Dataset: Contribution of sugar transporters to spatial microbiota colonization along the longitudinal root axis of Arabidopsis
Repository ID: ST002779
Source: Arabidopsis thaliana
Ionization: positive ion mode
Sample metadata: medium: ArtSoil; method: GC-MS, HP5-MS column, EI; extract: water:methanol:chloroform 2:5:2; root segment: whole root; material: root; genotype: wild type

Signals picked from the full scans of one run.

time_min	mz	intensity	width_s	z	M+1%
22.04	217.092	1.3e4	6	-	-
22.04	354.168	8.9e3	2	-	-
22.04	279.073	1.4e4	2	-	-
22.04	413.059	7.1e3	1	1	40
22.04	328.031	4.3e3	7	-	-
22.04	415.041	3.5e4	2	1	37
22.04	400.990	3.1e4	2	1	39
22.04	324.992	1.9e4	3	-	-
22.04	265.028	1.6e4	3	1	28
22.04	577.130	1.6e4	2	1	58
22.04	399.010	1.3e4	3	1	41
22.04	339.044	1.2e4	2	1	35
22.04	475.009	1.1e4	2	1	47
22.04	460.959	1.0e4	2	1	44
22.04	191.014	9.1e3	1	-	-
22.04	413.061	7.2e3	3	1	40
22.04	359.067	7.0e3	2	-	-
22.04	534.978	6.8e3	3	1	53
22.04	248.991	6.3e3	16	-	-
22.04	458.978	6.2e3	2	1	43
22.04	353.092	5.6e3	2	-	-
22.04	131.067	5.4e3	2	-	-
22.04	299.071	4.8e3	4	-	-
22.04	487.080	4.2e3	3	-	-
22.04	477.014	3.9e3	2	-	-
22.04	219.100	3.9e3	1	-	-
22.04	285.045	3.8e3	2	-	-
22.04	150.054	3.6e3	5	-	-
22.05	326.977	2.6e4	1	-	-
22.05	149.056	2.3e4	4	-	-
22.05	489.062	9.8e3	2	1	47
22.05	433.088	8.6e3	3	1	26
22.05	225.047	7.4e3	4	1	25
22.05	325.991	6.9e3	3	-	-
22.05	145.087	6.6e3	2	-	-
22.05	328.967	5.7e3	2	-	-
22.05	280.076	5.4e3	2	-	-
22.05	651.150	5.1e3	2	-	-
22.05	473.029	4.0e3	3	1	50
22.05	652.149	3.6e3	3	-	-
